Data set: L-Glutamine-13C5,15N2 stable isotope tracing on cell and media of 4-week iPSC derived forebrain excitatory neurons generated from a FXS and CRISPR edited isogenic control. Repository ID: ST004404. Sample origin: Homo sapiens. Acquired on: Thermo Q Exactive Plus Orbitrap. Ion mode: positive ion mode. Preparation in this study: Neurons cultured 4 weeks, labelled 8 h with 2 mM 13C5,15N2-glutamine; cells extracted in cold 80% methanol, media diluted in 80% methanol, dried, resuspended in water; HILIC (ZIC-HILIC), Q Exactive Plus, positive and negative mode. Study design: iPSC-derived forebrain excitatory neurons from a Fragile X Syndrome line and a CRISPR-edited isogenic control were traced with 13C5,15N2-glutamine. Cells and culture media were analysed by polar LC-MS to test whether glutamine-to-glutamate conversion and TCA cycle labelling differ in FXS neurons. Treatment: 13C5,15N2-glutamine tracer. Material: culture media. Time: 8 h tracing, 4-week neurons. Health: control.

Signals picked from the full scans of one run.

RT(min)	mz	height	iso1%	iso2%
13.76	72.081	3.6e6	-	-
13.98	74.097	8.0e6	-	-
14.10	88.076	5.7e6	-	-
14.12	87.092	9.7e5	7	-
14.15	74.097	8.8e6	-	-
14.15	88.076	5.9e6	-	-
14.22	74.097	8.8e6	-	-
14.22	113.108	3.7e6	-	-
14.27	123.056	2.8e6	-	-
14.29	74.097	8.8e6	-	-
14.29	72.081	4.3e6	-	-
14.34	123.056	2.9e6	-	-
14.41	130.159	1.6e6	-	-
14.49	88.076	5.8e6	-	-
14.58	74.097	7.7e6	-	-
14.63	74.097	8.6e6	-	-
14.68	72.081	4.6e6	-	-
14.70	171.149	4.0e6	-	-
14.80	74.097	8.1e6	-	-
14.82	88.076	5.8e6	-	-
14.94	74.097	8.8e6	-	-
14.94	88.076	5.9e6	-	-
14.97	72.081	4.9e6	-	-
15.09	123.041	1.7e6	-	-
15.09	139.018	7.5e5	-	-
15.20	74.097	9.1e6	-	-
15.20	88.076	6.0e6	-	-
15.23	116.071	2.4e6	-	-
15.32	74.097	9.0e6	-	-
15.32	88.076	6.0e6	-	-
15.52	88.076	6.0e6	-	-
15.54	171.149	4.0e6	-	-
15.54	164.067	1.1e6	-	-
15.78	74.097	1.1e7	-	-
15.78	72.082	6.4e6	-	-
15.92	116.071	5.0e6	-	-
15.92	130.159	1.6e6	-	-
15.92	98.072	1.3e6	5	-
15.95	171.149	4.1e6	-	-
15.95	122.072	7.6e5	9	-
15.99	114.092	1.4e6	-	-
16.11	72.081	6.8e6	-	-
16.11	114.092	1.5e6	-	-
16.16	74.097	9.1e6	-	-
16.21	171.149	4.0e6	-	-
16.36	123.056	3.5e6	-	-
16.38	171.149	4.0e6	-	-
16.38	130.159	1.6e6	-	-
16.45	74.097	9.6e6	-	-
